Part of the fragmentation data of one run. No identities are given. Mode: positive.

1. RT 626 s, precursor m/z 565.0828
85.0288 5
89.0601 6
116.9680 64
118.9836 5
133.0857 2
159.0150 3
184.8557 5
192.8973 3
195.0358 100
196.0391 3
268.9491 7
310.9963 6
329.0066 11
353.0422 3
371.0536 66
372.0573 4

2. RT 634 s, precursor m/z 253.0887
57.0706 2
59.0611 100
108.9267 41
116.9680 50
126.9372 8
132.9628 11
150.9555 5
168.9836 25
193.0025 4
195.0357 45

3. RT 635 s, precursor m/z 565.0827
89.0601 5
116.9681 59
118.9835 4
133.0858 3
134.9783 2
159.0150 3
184.8563 3
192.8973 2
195.0359 100
196.0392 3
211.1798 3
268.9499 7
310.9959 6
329.0070 8
353.0424 3
371.0538 67
372.0563 3

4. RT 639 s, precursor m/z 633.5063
59.0497 1
67.9751 2
92.0241 2
146.9337 2
154.0322 2
184.0737 2
339.2507 6
353.2649 22
438.5023 51
439.5060 28
497.3641 2
633.5051 100

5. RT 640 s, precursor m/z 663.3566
184.0732 8
217.0174 100
218.0211 3
327.0776 10
329.1692 3
383.1410 9
439.2006 13
469.3279 64
470.3299 8
495.2650 18
496.2672 2
551.3287 6
607.3913 13

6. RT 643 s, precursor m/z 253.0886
59.0611 100
108.9267 46
116.9680 46
126.9371 8
132.9631 10
168.9837 26
193.0023 4
195.0358 39

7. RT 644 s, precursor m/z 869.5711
86.0969 14
124.9997 8
184.0730 100
185.0768 2
675.5418 13

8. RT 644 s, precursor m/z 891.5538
86.0970 33
92.0191 2
92.0238 2
146.9815 30
474.4662 2
514.4589 82
515.4603 11
638.4512 29
639.4495 3
697.5237 100
698.5304 18

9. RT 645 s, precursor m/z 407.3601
60.9911 3
67.0547 4
69.0701 5
71.0862 5
73.0290 4
83.0220 100
89.0599 4
92.0216 26
135.0125 4
182.0264 4
324.3616 6
347.3271 16
348.2439 6
357.2469 8
382.6637 4
407.3618 58

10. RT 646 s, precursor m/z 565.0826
89.0602 4
116.9680 54
118.9836 4
133.0859 2
134.9787 2
152.9888 2
159.0145 4
184.8559 3
195.0358 100
211.1803 2
268.9489 7
310.9961 7
329.0063 9
353.0437 2
371.0535 59
372.0576 3

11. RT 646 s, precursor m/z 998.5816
86.0969 18
124.9997 12
184.0730 100
804.5503 33
805.5594 6

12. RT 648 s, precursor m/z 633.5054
57.9902 3
59.0610 3
85.8706 3
92.0232 5
164.0880 4
353.2654 40
503.0316 4
633.5069 100

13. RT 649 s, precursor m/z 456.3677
57.0707 9
59.0611 13
76.0273 5
76.8882 5
81.1048 5
92.0213 6
113.9891 5
116.9681 7
131.1521 6
214.0517 6
282.3144 100
283.3177 11
317.6901 6
380.3557 10
414.2700 13
414.3553 47
456.3653 33

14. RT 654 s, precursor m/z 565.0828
89.0602 4
116.9680 59
118.9836 4
134.9784 2
159.0146 3
161.0298 2
184.8557 3
195.0358 100
196.0397 3
268.9489 7
310.9965 5
329.0066 9
353.0426 3
371.0536 64
372.0577 4

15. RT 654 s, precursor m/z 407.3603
73.0288 4
83.0221 100
89.0601 4
92.0180 3
92.0242 8
324.3606 13
347.3296 17
367.3712 4
407.3601 61

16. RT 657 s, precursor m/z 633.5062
59.0609 4
195.0361 6
280.1585 3
299.3468 3
316.1215 3
339.2493 6
353.2645 20
438.5031 32
439.5038 17
441.0954 4
543.5075 3
559.6094 3
588.7486 3
633.5051 100

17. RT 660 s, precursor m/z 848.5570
60.0813 3
86.0969 19
92.0222 6
124.9995 9
184.0730 100
848.5557 11

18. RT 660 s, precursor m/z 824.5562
60.0815 3
86.0969 19
92.0216 4
124.9998 9
184.0730 100
185.0766 3
824.5541 10

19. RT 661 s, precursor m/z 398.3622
57.0705 2
58.0657 6
71.0496 3
71.0860 3
81.0703 4
86.0604 2
99.0442 6
100.0759 12
103.0389 5
114.0914 5
131.0701 35
174.1118 7
280.2991 7
282.3139 2
296.3300 7
338.3401 7
380.3496 8
398.3610 100

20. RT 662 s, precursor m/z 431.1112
85.0650 4
92.0187 7
92.0247 7
116.9680 100
132.0814 2
133.0885 40
134.9785 9
148.1118 44
152.9888 4
165.0905 9
195.0358 93
237.0824 79
252.7666 2
311.2901 2

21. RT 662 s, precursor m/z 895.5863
86.0968 14
124.9997 7
184.0729 100
185.0767 2
701.5575 14
702.5620 2

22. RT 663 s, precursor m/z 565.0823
89.0602 8
116.9680 63
118.9837 4
133.0861 4
134.9785 2
159.0146 3
184.8556 3
195.0358 100
196.0394 3
268.9494 7
310.9970 5
329.0065 10
353.0422 3
371.0537 69
372.0562 4
547.3282 3

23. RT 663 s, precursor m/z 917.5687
71.0736 3
86.0969 27
146.9815 27
500.4826 4
540.4746 75
541.4769 12
664.4664 27
665.4683 3
723.5400 100
724.5402 15

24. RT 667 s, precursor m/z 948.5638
86.0968 16
124.9998 9
184.0730 100
754.5361 25
755.5348 5

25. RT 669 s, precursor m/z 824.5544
60.0814 4
86.0969 19
124.9997 10
184.0730 100
824.5567 13

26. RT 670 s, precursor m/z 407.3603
57.0705 4
69.0706 4
80.9941 3
83.0221 100
92.0201 4
92.0252 4
126.8964 3
324.3617 36
331.8289 3
332.0383 3
347.3281 19
367.3660 4
375.0314 4
407.3591 78

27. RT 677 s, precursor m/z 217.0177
80.9483 16
92.0195 17
116.9676 3
117.0225 3
118.1451 3
130.0320 4
147.1156 3
217.0177 100

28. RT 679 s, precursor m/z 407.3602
57.0707 2
69.0703 3
83.0220 100
89.0602 2
288.7672 2
302.7951 2
324.3622 27
343.7951 2
347.3278 19
367.3678 5
376.3553 2
379.4326 2
392.0744 2
407.3602 63

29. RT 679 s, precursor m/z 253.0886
59.0611 100
108.9267 33
116.9680 49
126.9367 5
132.9626 8
168.9837 24
195.0359 41

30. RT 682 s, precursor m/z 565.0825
89.0600 6
116.9680 58
118.9836 3
133.0866 2
134.9781 3
159.0148 3
184.8555 4
192.8973 2
195.0358 100
195.1010 2
196.0393 3
268.9490 7
310.9962 6
329.0064 10
353.0446 3
371.0536 63
372.0565 3

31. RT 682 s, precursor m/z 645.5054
50.8966 2
59.0610 2
92.0205 17
116.9678 3
140.0946 2
144.8986 2
181.9857 2
217.0179 11
289.2460 2
351.2496 3
645.5047 100

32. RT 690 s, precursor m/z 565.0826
89.0601 6
116.9680 61
118.9836 5
133.0857 2
134.9781 2
159.0145 3
184.8549 3
195.0357 100
196.0393 3
268.9488 8
310.9959 5
329.0064 9
353.0426 2
371.0534 64
372.0554 3
547.3307 2

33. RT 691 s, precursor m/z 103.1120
53.0030 42
58.0658 29
59.0499 7
60.0451 17
60.0530 6
60.0815 9
61.0291 100
63.0111 2
67.9898 7
72.0815 9
74.0970 55
75.1003 3
84.0816 3
86.0604 2
92.0235 5

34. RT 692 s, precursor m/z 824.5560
60.0815 3
86.0968 21
92.0236 3
102.0552 5
124.9997 10
184.0730 100
824.5582 16

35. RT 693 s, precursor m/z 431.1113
85.0652 3
92.0212 15
116.9680 100
134.9785 8
152.9885 2
165.0903 8
195.0357 85
196.0394 2
237.0826 59
324.3620 3

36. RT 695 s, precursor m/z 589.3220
92.0234 7
125.0151 16
140.0260 6
152.0258 46
169.0048 7
170.0363 7
198.0313 59
262.0447 100
263.0478 5
308.0500 69
589.3235 16

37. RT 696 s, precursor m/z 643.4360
73.0291 3
92.0229 9
116.9679 28
117.9714 2
195.0359 31
196.0396 7
217.0176 100
449.4070 30

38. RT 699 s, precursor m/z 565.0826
89.0601 5
116.9680 57
118.9836 4
133.0858 2
134.9785 3
159.0144 2
184.8560 3
192.8971 2
195.0357 100
196.0391 3
268.9492 7
310.9959 5
329.0066 9
353.0433 3
371.0535 67
372.0568 4

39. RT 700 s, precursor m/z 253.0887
59.0611 100
92.0215 4
108.9267 43
116.9681 46
126.9370 7
132.9627 10
150.9553 5
168.9836 27
195.0358 47

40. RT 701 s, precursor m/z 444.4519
57.0707 3
69.0705 4
71.0861 5
83.0860 5
324.3619 100
325.3653 12
352.3941 4
367.3676 44
368.3699 2

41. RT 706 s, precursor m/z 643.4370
73.0290 3
92.0232 8
116.9680 23
195.0356 26
196.0399 6
217.0175 100
218.0215 2
235.0279 2
449.4059 24
450.4093 2

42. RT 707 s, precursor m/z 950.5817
86.0969 18
124.9997 9
184.0730 100
756.5524 24
757.5554 5

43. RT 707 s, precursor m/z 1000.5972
86.0969 17
124.9997 11
184.0730 100
185.0770 2
806.5677 26
807.5730 6

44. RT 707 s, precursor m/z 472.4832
57.0704 4
91.0135 3
116.9682 15
135.9296 4
195.0351 4
237.0824 6
324.3619 100
367.3676 49
396.2068 4

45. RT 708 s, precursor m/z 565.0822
89.0602 7
116.9680 59
118.9836 4
133.0858 2
134.9787 2
159.0147 3
184.8555 3
192.8976 2
195.0358 100
196.0389 4
268.9489 7
310.9959 6
329.0064 10
353.0431 3
371.0537 71
372.0558 4
547.3347 2

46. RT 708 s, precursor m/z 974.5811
86.0969 18
124.9997 9
146.9815 4
184.0730 100
779.5370 6
780.5514 31
781.5531 5

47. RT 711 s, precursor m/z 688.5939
86.0968 7
116.9680 11
124.9997 4
184.0730 47
195.0359 12
237.0825 11
452.5182 100
453.5215 13

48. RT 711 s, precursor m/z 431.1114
71.0864 2
85.0650 4
92.0197 4
92.0243 4
93.0699 3
116.9680 100
134.9787 6
152.9887 4
165.0908 12
166.0939 3
195.0357 100
237.0825 89
363.3984 3

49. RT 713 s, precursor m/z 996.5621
71.0734 3
81.0703 3
86.0969 27
91.0545 4
92.0202 3
95.0857 4
146.9815 52
313.2723 6
597.4867 4
619.4691 37
620.4696 8
743.4598 13
802.5342 100
803.5376 18

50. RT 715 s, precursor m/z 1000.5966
86.0969 19
98.9844 2
124.9997 10
184.0730 100
806.5673 28
807.5706 5

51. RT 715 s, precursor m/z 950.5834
86.0969 15
124.9997 9
184.0730 100
756.5529 26
757.5590 4

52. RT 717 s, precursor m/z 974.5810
86.0969 17
124.9997 10
184.0730 100
185.0765 2
780.5523 24
781.5551 5

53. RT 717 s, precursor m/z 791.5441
60.0815 3
71.0735 3
86.0969 27
92.0204 3
125.0000 12
146.9818 12
184.0731 100
619.4722 5
780.5531 8

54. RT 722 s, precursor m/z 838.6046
60.0815 3
86.0969 17
124.9998 8
184.0730 100
780.5520 16
781.5605 3

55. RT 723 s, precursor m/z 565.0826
89.0602 10
116.9681 60
118.9837 3
133.0858 4
134.9782 3
184.8554 3
195.0359 100
196.0384 3
268.9496 4
310.9947 5
329.0070 10
353.0429 3
371.0537 66
372.0564 5
547.3312 3

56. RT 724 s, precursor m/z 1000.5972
86.0969 17
98.9846 2
124.9997 11
184.0730 100
806.5674 26
807.5696 5

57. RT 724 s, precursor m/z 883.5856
86.0969 15
104.1071 2
124.9998 8
184.0731 100
283.0186 3
689.5588 15
690.5583 2

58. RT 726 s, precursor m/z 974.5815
86.0969 17
124.9997 10
184.0730 100
185.0765 2
780.5522 28
781.5550 5

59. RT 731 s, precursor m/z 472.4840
57.0706 4
83.0858 3
85.1016 2
97.1011 3
99.0807 3
116.9681 14
134.9785 3
195.0364 16
237.0820 17
271.2513 2
324.3615 100
325.3660 9
367.3671 40
368.3708 2
391.1224 2
405.3719 4
413.2656 4
422.4798 3

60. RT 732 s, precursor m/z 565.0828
89.0602 6
116.9680 58
118.9838 4
133.0858 2
134.9780 3
159.0148 3
184.8555 4
192.8974 2
195.0358 100
196.0395 3
268.9490 7
310.9963 6
329.0064 10
353.0413 3
371.0536 66
372.0565 4

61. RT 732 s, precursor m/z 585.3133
67.0547 2
73.0289 3
79.0546 3
81.0704 3
91.0548 2
92.0229 3
102.0554 13
116.9681 71
134.9785 2
195.0359 100
385.2732 10
386.2758 3

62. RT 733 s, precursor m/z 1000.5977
86.0969 18
124.9997 10
146.9813 3
184.0730 100
185.0765 2
805.5512 3
806.5669 30
807.5688 6

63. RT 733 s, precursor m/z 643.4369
69.0706 2
83.0861 3
92.0208 8
95.0857 2
116.9681 19
195.0358 27
196.0394 3
217.0177 100
263.2367 2
313.2736 2
449.4080 24

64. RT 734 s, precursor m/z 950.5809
86.0969 16
124.9997 9
184.0730 100
756.5519 25
757.5558 4

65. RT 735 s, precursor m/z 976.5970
86.0969 17
124.9997 9
184.0729 100
185.0765 2
782.5674 26
783.5707 5

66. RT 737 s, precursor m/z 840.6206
60.0814 3
86.0969 17
92.0200 2
124.9997 7
184.0730 100
185.0762 2
625.5161 3
782.5680 17
783.5663 3

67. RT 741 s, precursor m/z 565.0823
89.0600 9
116.9680 58
118.9837 4
133.0857 4
134.9785 2
159.0147 3
195.0358 100
268.9486 6
310.9973 4
329.0063 9
353.0428 2
371.0536 67
372.0572 3
547.3284 3

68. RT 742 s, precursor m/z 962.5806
86.0969 14
124.9997 9
184.0730 100
768.5527 26
769.5521 4

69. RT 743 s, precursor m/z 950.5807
86.0969 16
124.9997 8
184.0730 100
756.5524 27
757.5543 5

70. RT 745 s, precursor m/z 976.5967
86.0968 16
124.9996 9
184.0729 100
782.5675 26
783.5703 5

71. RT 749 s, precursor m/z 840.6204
60.0815 2
86.0969 18
124.9998 6
184.0731 100
413.2642 7
782.5705 11

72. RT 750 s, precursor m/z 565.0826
89.0601 4
116.9680 63
118.9836 4
134.9784 2
159.0146 3
184.8551 3
192.8973 3
195.0358 100
196.0390 3
268.9490 7
310.9962 6
329.0067 9
353.0437 3
371.0536 70
372.0572 4

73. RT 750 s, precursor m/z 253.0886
59.0611 100
92.0224 5
108.9267 36
116.9680 56
126.9370 5
132.9627 14
150.9554 5
168.9836 26
193.0023 4
195.0359 43
211.0308 4

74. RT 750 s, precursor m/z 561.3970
67.0549 7
81.0704 8
83.0857 2
92.0190 6
95.0861 3
97.1014 2
116.9680 63
195.0359 100
196.0394 3

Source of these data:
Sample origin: Homo sapiens
MS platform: Q-Exactive MS
Study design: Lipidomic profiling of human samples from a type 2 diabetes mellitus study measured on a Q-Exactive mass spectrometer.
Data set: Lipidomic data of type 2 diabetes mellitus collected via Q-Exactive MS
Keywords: metabolomics
